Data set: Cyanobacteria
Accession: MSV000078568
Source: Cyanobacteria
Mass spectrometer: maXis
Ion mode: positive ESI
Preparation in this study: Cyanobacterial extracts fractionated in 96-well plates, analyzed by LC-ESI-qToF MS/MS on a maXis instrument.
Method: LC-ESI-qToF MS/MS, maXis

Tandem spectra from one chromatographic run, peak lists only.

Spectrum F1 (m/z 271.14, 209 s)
strong (>30%): 271.13
medium (5-30%): 193.12 197.05 241.06 269.11 271.19
weak (<5%): 58.03 106.53 149.10 156.23 163.09 174.05 195.57 204.06 215.08 217.03 218.57 222.11 230.92 241.11 253.02 269.15

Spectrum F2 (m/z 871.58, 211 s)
strong (>30%): 593.28 871.57
medium (5-30%): 230.12 234.94 353.68 366.52 452.22 460.25 467.20 473.64 497.69 533.25 534.27 592.26 594.28 595.27 658.65 660.30 666.36 705.76 734.36 871.66

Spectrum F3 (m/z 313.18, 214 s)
strong (>30%): 311.16 313.18
medium (5-30%): 121.06 135.05 145.10 166.09 177.09 181.12 184.08 203.10 211.60 216.08 225.03 228.05 233.15 235.13 237.12 251.12 253.07 270.12 272.64 304.35

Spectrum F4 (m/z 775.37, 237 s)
strong (>30%): 437.19 438.19
medium (5-30%): 85.90 99.04 163.14 189.10 211.10 264.76 285.15 310.98 355.19 357.16 359.04 392.47 439.19 453.17 455.21 473.23 479.12 653.94 693.99 759.42

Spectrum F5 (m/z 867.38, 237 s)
strong (>30%): 453.17
medium (5-30%): 437.20 454.17 455.17 533.24 592.26 593.27
weak (<5%): 385.69 451.54 594.27 832.38

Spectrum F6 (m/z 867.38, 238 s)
strong (>30%): 453.17
medium (5-30%): 437.19 438.20 454.17 455.17 456.18 593.28

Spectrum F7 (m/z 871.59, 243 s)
strong (>30%): 437.19 593.28 871.57
medium (5-30%): 109.79 317.17 453.17 456.16 533.26 534.25 535.27 538.26 543.34 594.27 596.87 598.25 682.15 684.67 746.68 754.69 766.78 773.31 820.25

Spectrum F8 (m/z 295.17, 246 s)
strong (>30%): 295.17
medium (5-30%): 85.17 119.83 137.06 142.13 154.15 164.36 211.08 214.93 226.08 231.11 234.10 248.97 251.21 257.24 260.62 266.17 268.93 278.01 293.15 293.23 295.23

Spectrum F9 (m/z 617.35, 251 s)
strong (>30%): 345.17
medium (5-30%): 119.09 129.54 150.11 156.80 191.11 209.14 219.17 245.12 297.18 340.20 346.17 349.11 527.51
weak (<5%): 164.05 185.13 199.10 207.11 273.14 341.86 488.32 557.17

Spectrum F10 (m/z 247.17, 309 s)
strong (>30%): 247.17
medium (5-30%): 56.07 59.71 106.53 109.06 111.04 128.01 133.10 135.05 135.12 155.09 161.14 165.04 166.97 190.98 204.11 226.45 227.71 229.17 231.93 245.12 247.13

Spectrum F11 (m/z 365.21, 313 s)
strong (>30%): 365.21
medium (5-30%): 174.57 205.08 251.03 271.12 289.14 323.19 327.20 346.87 363.17 363.20 365.13
weak (<5%): 115.07 175.03 192.61 227.56 267.99 292.26 293.64 295.92 320.44 363.26

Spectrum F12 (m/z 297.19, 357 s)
strong (>30%): 297.18
medium (5-30%): 214.93 258.29 269.63 277.21 279.20 295.16
weak (<5%): 70.25 93.07 158.94 175.11 186.22 191.13 209.60 230.12 244.82 246.24 257.24 268.10 279.23 286.91 292.25

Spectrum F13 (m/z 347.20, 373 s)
strong (>30%): 347.20
medium (5-30%): 68.61 137.10 195.14 203.11 209.12 212.11 247.98 249.59 278.13 285.12 285.87 293.12 301.89 315.14 324.18 326.92 335.06 345.16 345.21 347.14 347.24

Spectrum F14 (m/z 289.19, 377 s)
strong (>30%): 289.18
medium (5-30%): 105.07 115.02 133.06 158.12 159.12 161.13 176.11 176.15 187.04 201.09 204.79 208.10 219.10 220.93 220.94 229.17 247.16 250.95 287.22 287.32 289.11

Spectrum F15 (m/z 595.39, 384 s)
strong (>30%): 595.38
medium (5-30%): 109.10 111.08 152.27 191.07 243.09 249.11 301.14 317.12 482.18 509.27 536.55 576.37 589.35 593.30
weak (<5%): 127.52 181.04 187.00 337.24 396.82 476.27 492.23

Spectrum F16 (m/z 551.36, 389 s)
strong (>30%): 551.35
weak (<5%): 109.09 121.89 223.07 243.12 295.17 297.14 325.15 344.65 409.25 418.87 431.46 438.62 439.20 454.81 464.83 465.25 473.62 492.40 549.30 550.97 551.29

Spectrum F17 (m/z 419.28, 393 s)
strong (>30%): 419.28
medium (5-30%): 127.15 417.21 419.18
weak (<5%): 47.97 109.58 149.02 155.07 172.07 240.92 244.89 255.14 268.50 274.91 275.14 305.12 306.86 312.47 333.17 357.13 362.86 406.23

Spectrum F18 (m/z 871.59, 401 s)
strong (>30%): 593.28 871.57
medium (5-30%): 166.45 251.10 267.17 284.13 294.95 327.03 419.23 487.25 492.88 539.15 594.27 731.22 731.80 762.15 776.78 791.17 791.35 808.83 829.76 871.89

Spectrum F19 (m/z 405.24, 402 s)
strong (>30%): 405.24
medium (5-30%): 51.13 141.07 159.11 160.09 186.09 191.14 209.15 217.15 227.13 240.04 292.94 320.13 324.90 331.23 356.15 360.87 365.21 374.88 386.19 402.25 405.16

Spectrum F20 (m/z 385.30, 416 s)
strong (>30%): 385.29
medium (5-30%): 101.06 109.10 137.10 149.09 159.08 213.12 232.16 232.90 249.02 273.18 274.20 317.40 339.18 345.19 350.65 365.25 383.22 383.25 385.18 385.19 385.38

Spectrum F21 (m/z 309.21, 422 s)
strong (>30%): 309.20
medium (5-30%): 307.20 309.13
weak (<5%): 98.98 103.49 149.14 157.19 182.14 188.02 195.82 221.15 225.14 237.22 252.07 254.94 261.03 263.78 263.88 277.13 288.93 296.13 309.29

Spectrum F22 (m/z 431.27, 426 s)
strong (>30%): 226.95 431.26
medium (5-30%): 65.50 130.00 130.05 158.96 185.13 194.10 200.12 209.08 213.13 240.11 311.30 325.18 330.17 339.20 369.94 392.29 428.29 429.24 429.32 431.39

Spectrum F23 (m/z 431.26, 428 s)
strong (>30%): 431.26
medium (5-30%): 61.43 137.05 159.11 226.95 241.09 301.72 311.29 312.29 317.21 329.23 346.04 355.18 389.20 390.17 391.11 417.26 422.72 429.21 429.31 431.33 431.38

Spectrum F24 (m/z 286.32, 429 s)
strong (>30%): 286.31
medium (5-30%): 220.93 284.30 284.33
weak (<5%): 48.86 95.08 154.01 164.55 166.06 183.59 206.95 207.12 218.94 222.59 228.14 229.12 237.13 239.83 243.90 265.51 266.13 286.36

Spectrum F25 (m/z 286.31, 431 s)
strong (>30%): 284.33 286.31
medium (5-30%): 117.75 187.05 220.93 267.35 268.30 284.29
weak (<5%): 73.45 119.09 131.89 137.12 198.90 203.09 205.09 214.04 239.14 243.13 247.10 266.69 272.13 286.15

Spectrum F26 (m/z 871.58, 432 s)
strong (>30%): 592.27 593.28 594.28 871.57
medium (5-30%): 123.11 158.96 181.93 199.73 263.15 445.25 516.78 533.26 534.26 593.14 605.70 612.27 740.24 765.22 781.33 856.37 868.53 871.47

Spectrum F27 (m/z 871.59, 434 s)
strong (>30%): 593.28 871.59
medium (5-30%): 173.13 211.11 492.98 519.27 533.26 534.25 556.78 592.27 594.27 615.79 652.37 752.43 767.21 776.64 783.76 805.78 808.88 825.15 841.64 871.38

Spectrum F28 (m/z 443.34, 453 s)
strong (>30%): 443.33
medium (5-30%): 179.07 188.11 226.95 367.25 389.18 431.44 441.30
weak (<5%): 131.05 157.64 159.11 204.64 248.16 273.19 320.86 323.90 335.16 339.19 345.20 380.88 441.23 443.41

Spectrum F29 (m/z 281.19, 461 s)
strong (>30%): 281.19
medium (5-30%): 94.98 96.96 113.42 116.44 117.07 149.13 154.06 154.49 161.10 167.61 172.13 183.53 216.61 221.93 229.12 254.38 256.66 263.26 266.05 275.84 279.20

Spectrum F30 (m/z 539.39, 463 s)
strong (>30%): 281.19 282.19
medium (5-30%): 95.31 99.99 142.56 188.12 207.13 279.18 279.23 282.29 286.88 288.14 299.20 300.19 321.45 336.87 342.28 349.15 360.87 477.84 488.25 498.51

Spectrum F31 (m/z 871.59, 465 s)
strong (>30%): 593.28 871.57
medium (5-30%): 533.25 534.26 592.27 594.27 595.28
weak (<5%): 258.13 315.23 330.10 447.91 535.79 592.51 592.81 599.76 609.32 637.89 731.86 740.14 790.69 871.75 871.90

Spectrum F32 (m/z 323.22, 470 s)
strong (>30%): 323.22
medium (5-30%): 122.97 135.05 135.08 139.08 174.14 181.92 196.11 226.96 235.15 252.91 264.11 264.99 281.19 281.29 283.20 290.94 300.91 321.18 321.22 321.27 323.13

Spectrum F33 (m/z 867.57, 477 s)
strong (>30%): 533.25 592.27 593.28 594.27
medium (5-30%): 71.76 93.07 158.96 267.18 288.86 363.25 388.93 431.17 516.00 534.26 549.28 549.87 593.35 593.40 710.80 733.23 824.75 867.55

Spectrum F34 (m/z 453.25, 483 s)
strong (>30%): 389.25 453.25
medium (5-30%): 122.08 161.12 171.12 175.57 191.14 220.64 231.05 323.62 330.18 342.89 351.19 363.36 388.15 390.25 405.82 407.83 415.24 437.20 441.20 453.32

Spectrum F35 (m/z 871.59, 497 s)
strong (>30%): 593.27 871.57
medium (5-30%): 533.26 534.26 592.27 594.28
weak (<5%): 68.47 249.12 309.12 327.16 331.69 425.23 459.24 519.23 522.60 535.26 565.28 590.92 741.72 803.31 869.56 869.61

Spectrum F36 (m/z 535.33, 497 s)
strong (>30%): 535.32
medium (5-30%): 139.03 155.06 213.48 262.92 268.76 320.13 320.16 324.17 337.16 340.86 389.22 404.80 409.18 430.92 436.14 463.31 507.28 507.35 533.33 533.82 535.19

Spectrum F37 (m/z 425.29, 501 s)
strong (>30%): 425.29
medium (5-30%): 65.32 98.66 116.12 121.04 122.05 158.96 208.71 218.95 220.94 225.12 246.13 258.59 288.92 288.95 291.90 310.91 314.20 321.87 345.88 385.15 423.28

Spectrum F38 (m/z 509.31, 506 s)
strong (>30%): 509.31
medium (5-30%): 135.05 173.13 221.08 231.18 235.13 276.36 277.61 288.92 367.26 370.26 389.24 391.24 395.24 418.93 421.23 424.26 446.31 448.77 453.89 474.32 483.92

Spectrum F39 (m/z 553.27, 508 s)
strong (>30%): 553.26
medium (5-30%): 72.43 109.07 143.09 216.93 327.21 355.12 367.92 415.32 441.30 506.81 519.06 551.30
weak (<5%): 187.12 403.33 418.88 419.20 475.90 489.29 508.53 538.79 550.64

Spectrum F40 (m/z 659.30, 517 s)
strong (>30%): 659.29
medium (5-30%): 129.00 176.12 226.95 242.16 249.06 271.14 352.23 409.26 419.23 446.80 456.23 458.88 466.54 475.28 618.36 655.41 656.34 657.33 657.41 659.37 659.43

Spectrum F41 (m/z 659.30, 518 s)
strong (>30%): 659.28
medium (5-30%): 90.98 221.12 226.95 264.20 266.16 335.21 345.23 381.29 388.23 490.99 491.25 546.28 574.95 576.33 619.66 624.48 626.98 641.41 648.37 657.41 659.42

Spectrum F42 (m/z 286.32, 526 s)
strong (>30%): 286.31
medium (5-30%): 69.37 83.34 97.07 119.09 121.10 121.70 137.13 141.17 145.10 145.60 162.10 172.94 175.14 205.11 216.86 220.93 221.74 244.29 247.13 259.11 284.33

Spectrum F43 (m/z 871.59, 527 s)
strong (>30%): 593.28 871.57
medium (5-30%): 533.26 534.26 592.27 594.28
weak (<5%): 226.95 235.13 362.92 492.28 501.21 519.24 520.24 532.25 535.26 558.10 591.91 593.56 595.28 802.00 808.72

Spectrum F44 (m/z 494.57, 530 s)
strong (>30%): 494.57
medium (5-30%): 117.99 158.96 166.09 181.02 202.60 226.95 269.86 288.92 289.92 292.91 356.90 362.92 399.21 435.33 447.06 453.31 461.34 461.99 462.92 469.41 491.28

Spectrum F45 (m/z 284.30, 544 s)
strong (>30%): 284.29
medium (5-30%): 79.85 81.76 101.29 103.46 140.92 141.96 142.06 146.12 160.89 165.57 171.26 185.13 221.99 222.73 231.27 234.57 249.96 260.02 264.25 273.90 282.28

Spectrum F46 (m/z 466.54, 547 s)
strong (>30%): 466.53
weak (<5%): 135.06 139.07 149.07 151.07 198.07 202.14 211.03 220.94 232.12 244.98 279.15 332.19 351.85 393.86 432.78 437.28 441.93 451.29 463.75 464.22 466.94

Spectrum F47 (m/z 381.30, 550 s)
strong (>30%): 381.30
medium (5-30%): 109.10
weak (<5%): 107.97 135.06 153.70 175.36 218.70 239.85 263.91 282.91 297.98 314.21 321.32 322.17 324.15 338.33 355.91 359.94 365.34 373.17 377.07 378.83

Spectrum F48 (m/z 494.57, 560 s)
strong (>30%): 494.56
medium (5-30%): 158.96 175.11 220.94 226.95 242.28 288.92 294.93 381.28 385.24 386.01 414.94 465.53 492.31 494.27 494.64
weak (<5%): 227.95 270.31 356.91 451.30 455.24 471.19

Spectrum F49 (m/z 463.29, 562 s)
strong (>30%): 463.28
medium (5-30%): 460.29
weak (<5%): 146.43 158.97 175.47 188.12 192.83 226.94 267.15 271.17 351.86 355.97 370.24 385.22 385.28 422.35 444.14 446.27 454.92 460.80 461.28 463.41

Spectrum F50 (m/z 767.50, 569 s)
strong (>30%): 195.00 226.95 566.89 767.48
medium (5-30%): 220.94 239.17 337.93 357.92 362.92 409.31 428.10 430.91 431.94 492.88 498.91 573.48 596.51 634.87 694.90 714.41 765.48 765.53

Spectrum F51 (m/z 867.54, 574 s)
strong (>30%): 533.25 592.27 593.27
medium (5-30%): 519.24 534.25 594.28

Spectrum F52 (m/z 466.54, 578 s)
strong (>30%): 466.53
medium (5-30%): 464.29
weak (<5%): 109.11 135.05 139.14 181.76 208.96 226.95 229.19 242.28 265.97 327.18 334.91 351.21 373.00 399.25 409.23 409.80 463.25 463.30 466.64 466.83

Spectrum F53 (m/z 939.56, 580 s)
strong (>30%): 601.23 602.23 939.55
medium (5-30%): 226.95 409.81 525.21 526.22 543.22 544.22 555.18 575.24 576.24 603.22 629.22 630.23 631.23 661.24 714.28 787.37 823.53 852.54 936.62

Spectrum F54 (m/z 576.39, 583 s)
strong (>30%): 576.39
medium (5-30%): 158.96 203.13 226.95 248.05 261.11 308.90 311.94 430.93 442.88 453.24 498.42 498.67 535.31 536.51 565.39 572.78 573.40 573.49 573.89 574.50 576.04

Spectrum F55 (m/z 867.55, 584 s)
strong (>30%): 533.26 592.27 593.27
medium (5-30%): 534.26 594.28

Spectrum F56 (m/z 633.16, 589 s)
strong (>30%): 362.93 430.91 633.15
medium (5-30%): 111.13 117.52 158.97 163.03 193.14 226.95 238.94 288.91 415.20 429.19 431.95 437.65 498.91 532.85 598.39 599.42 603.65 631.45 633.41

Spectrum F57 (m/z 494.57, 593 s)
strong (>30%): 494.57
medium (5-30%): 362.93
weak (<5%): 165.05 187.08 226.95 227.00 242.28 243.28 270.32 288.62 361.65 387.34 397.23 412.36 421.45 429.34 477.99 479.24 491.27 492.54 494.34 494.65

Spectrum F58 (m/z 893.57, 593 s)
strong (>30%): 539.24 893.55
medium (5-30%): 132.98 200.95 261.22 362.93 372.95 397.24 414.74 459.05 464.13 472.46 478.31 538.24 540.25 541.24 556.77 557.26 617.22 788.44 818.33 834.94

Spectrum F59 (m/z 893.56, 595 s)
strong (>30%): 539.24 893.56
medium (5-30%): 226.96 242.93 289.01 362.93 364.91 430.93 450.30 537.94 538.24 540.25 541.25 570.22 570.27 611.28 615.29 808.45 826.73 827.76 889.44 893.77

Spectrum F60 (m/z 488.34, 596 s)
strong (>30%): 488.33
medium (5-30%): 158.97 166.08 180.79 226.96 227.98 254.14 276.66 401.81 403.24 416.28 485.15 485.36 486.31
weak (<5%): 202.09 263.12 378.76 419.30 420.80 486.41 486.83 488.14

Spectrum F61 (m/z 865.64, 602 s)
strong (>30%): 533.26 592.27 593.28
medium (5-30%): 158.96 459.20 534.26 865.63
weak (<5%): 152.62 432.90 457.85 498.93 594.28

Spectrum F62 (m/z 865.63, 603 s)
strong (>30%): 533.25 592.26 593.28
medium (5-30%): 520.25 594.27 865.62
weak (<5%): 150.94

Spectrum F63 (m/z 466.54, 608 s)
strong (>30%): 466.54
medium (5-30%): 466.32
weak (<5%): 105.82 146.36 158.96 184.90 252.17 265.16 293.11 348.45 364.37 389.02 400.81 423.20 426.78 426.97 431.82 460.66 463.28 466.38 466.43 466.47
